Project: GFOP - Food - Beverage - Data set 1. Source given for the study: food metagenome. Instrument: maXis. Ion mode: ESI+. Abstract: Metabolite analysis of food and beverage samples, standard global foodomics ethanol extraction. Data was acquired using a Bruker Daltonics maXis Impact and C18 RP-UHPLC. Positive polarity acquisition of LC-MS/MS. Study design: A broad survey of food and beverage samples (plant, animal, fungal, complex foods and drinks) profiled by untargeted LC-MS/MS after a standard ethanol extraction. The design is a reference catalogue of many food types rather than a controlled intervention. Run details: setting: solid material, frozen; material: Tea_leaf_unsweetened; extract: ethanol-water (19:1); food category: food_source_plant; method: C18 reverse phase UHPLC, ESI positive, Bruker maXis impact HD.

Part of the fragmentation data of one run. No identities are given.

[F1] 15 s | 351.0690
84.0449 = 11
129.1019 = 14
130.0507 = 14
130.0872 = 5
158.0802 = 74
159.0811 = 5
172.0989 = 4
174.0750 = 8
175.1076 = 100
176.1098 = 8

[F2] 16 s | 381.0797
158.0842 = 7
172.0956 = 10
175.1078 = 17
190.1083 = 100
191.1154 = 6
201.0125 = 6
203.0509 = 37
204.0524 = 4
208.1185 = 31
381.0809 = 74

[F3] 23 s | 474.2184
86.0964 = 38
87.1001 = 3
127.0398 = 2
132.1013 = 100
133.1045 = 6
153.0181 = 19

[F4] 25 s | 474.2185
86.0969 = 32
87.0990 = 2
130.0498 = 2
130.0844 = 2
132.1013 = 100
133.1046 = 6
153.0179 = 48
154.0205 = 3

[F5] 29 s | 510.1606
120.0804 = 90
121.0839 = 9
131.0493 = 3
149.0595 = 7
153.0182 = 10
166.0857 = 100
167.0578 = 4
167.0893 = 13

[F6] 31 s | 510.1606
103.0539 = 2
120.0803 = 98
121.0836 = 10
131.0476 = 4
149.0601 = 9
153.0188 = 7
166.0854 = 100
167.0573 = 2
167.0890 = 11

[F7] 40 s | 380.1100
138.0654 = 15
181.0716 = 82
182.0732 = 7
203.0539 = 100
204.0561 = 6
219.0188 = 6
221.0649 = 11
237.0285 = 5
255.0402 = 19
273.0501 = 41

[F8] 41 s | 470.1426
138.0652 = 7
181.0713 = 100
182.0732 = 11
237.0312 = 4
255.0409 = 11
273.0500 = 26
274.0546 = 4
399.0872 = 6
417.0939 = 32
418.0942 = 7

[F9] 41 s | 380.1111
138.0654 = 13
181.0718 = 100
182.0736 = 8
203.0540 = 94
204.0571 = 5
221.0649 = 20
237.0289 = 12
255.0407 = 17
273.0508 = 43
274.0518 = 5

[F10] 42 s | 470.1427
138.0656 = 7
181.0719 = 100
182.0755 = 10
237.0300 = 7
255.0402 = 10
273.0506 = 26
289.1242 = 6
399.0816 = 7
417.0947 = 51
418.0942 = 12

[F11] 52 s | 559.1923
132.0801 = 3
144.0801 = 2
146.0607 = 10
159.0914 = 7
163.0384 = 2
188.0705 = 100
189.0734 = 14
205.0965 = 34
206.1031 = 3
377.0850 = 8

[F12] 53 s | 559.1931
146.0592 = 9
159.0904 = 3
188.0699 = 100
189.0744 = 13
205.0979 = 27
206.0996 = 2
377.0819 = 6

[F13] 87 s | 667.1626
147.0444 = 8
169.0261 = 4
197.0380 = 3
215.0530 = 11
343.0796 = 3
361.0905 = 57
362.0913 = 6
540.0085 = 4
622.0273 = 100
623.0325 = 16

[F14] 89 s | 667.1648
147.0438 = 6
169.0262 = 7
197.0417 = 3
215.0520 = 9
343.0757 = 4
361.0892 = 62
362.0920 = 12
540.0065 = 3
622.0281 = 100
623.0342 = 15

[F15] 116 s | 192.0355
83.0601 = 4
110.0707 = 20
123.0424 = 11
138.0658 = 100

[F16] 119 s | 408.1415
166.0442 = 14
175.0504 = 11
204.0608 = 15
217.0692 = 100
223.0683 = 12
232.0719 = 81
235.0798 = 25
241.0767 = 93
287.0660 = 13
320.1055 = 30

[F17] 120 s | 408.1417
153.0418 = 12
166.0447 = 17
175.0493 = 11
195.0867 = 11
204.0621 = 18
217.0691 = 100
232.0716 = 70
235.0794 = 30
241.0765 = 91
320.1061 = 28

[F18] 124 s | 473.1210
84.9593 = 33
102.9699 = 19
163.0378 = 13
195.0879 = 33
279.0434 = 14
283.0602 = 8
293.1040 = 8
297.0501 = 69
315.0609 = 100
316.0622 = 11

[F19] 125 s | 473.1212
84.9594 = 37
102.9713 = 9
163.0398 = 9
195.0863 = 20
279.0379 = 12
287.0559 = 6
297.0499 = 52
301.0680 = 10
315.0606 = 100
316.0634 = 10

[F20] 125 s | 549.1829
138.0657 = 2
163.0387 = 23
164.0417 = 3
195.0873 = 100
196.0894 = 10

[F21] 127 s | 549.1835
138.0657 = 3
163.0390 = 27
164.0425 = 3
195.0875 = 100
196.0901 = 11

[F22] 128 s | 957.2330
139.0379 = 19
153.0190 = 9
163.0389 = 13
195.0870 = 100
196.0905 = 11
275.0565 = 7
287.0558 = 5
333.0631 = 6
425.0887 = 8
437.0857 = 5

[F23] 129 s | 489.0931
163.0382 = 27
195.0877 = 100
251.0234 = 11
267.0335 = 8
269.0334 = 47
273.0263 = 12
287.0681 = 8
293.1014 = 24
313.0254 = 12
425.1024 = 7

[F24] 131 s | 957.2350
139.0389 = 18
153.0182 = 9
163.0380 = 13
195.0874 = 100
196.0906 = 9
287.0557 = 4
333.0603 = 6
425.0857 = 7
455.0970 = 4
593.1307 = 4

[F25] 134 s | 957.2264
139.0381 = 20
153.0180 = 8
163.0369 = 10
195.0875 = 100
196.0911 = 10
275.0535 = 6
305.0650 = 5
333.0602 = 8
425.0835 = 6
437.0878 = 4

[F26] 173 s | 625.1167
475.9943 = 2
477.9883 = 4
540.0053 = 10
558.0163 = 4
622.0288 = 100
623.0316 = 22

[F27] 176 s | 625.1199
139.0390 = 2
393.9694 = 2
455.9879 = 2
475.9942 = 2
477.9883 = 5
540.0062 = 11
558.0158 = 4
622.0286 = 100
623.0320 = 22

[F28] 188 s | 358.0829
91.0562 = 5
119.0491 = 15
147.0436 = 100
148.0466 = 9
156.0727 = 3
161.0130 = 4
170.9966 = 4
231.0215 = 4
239.0233 = 4
257.0337 = 11

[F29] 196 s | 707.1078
139.0376 = 100
140.0421 = 15
151.0387 = 12
153.0169 = 18
249.1102 = 15
289.0696 = 57
363.0419 = 12
377.0142 = 13
515.0498 = 10
685.0680 = 11

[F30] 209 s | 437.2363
139.0398 = 4
153.0181 = 11
177.0512 = 4
205.0522 = 3
239.0882 = 31
240.0915 = 3
275.0312 = 3
331.0244 = 3
349.0339 = 7
437.2350 = 100
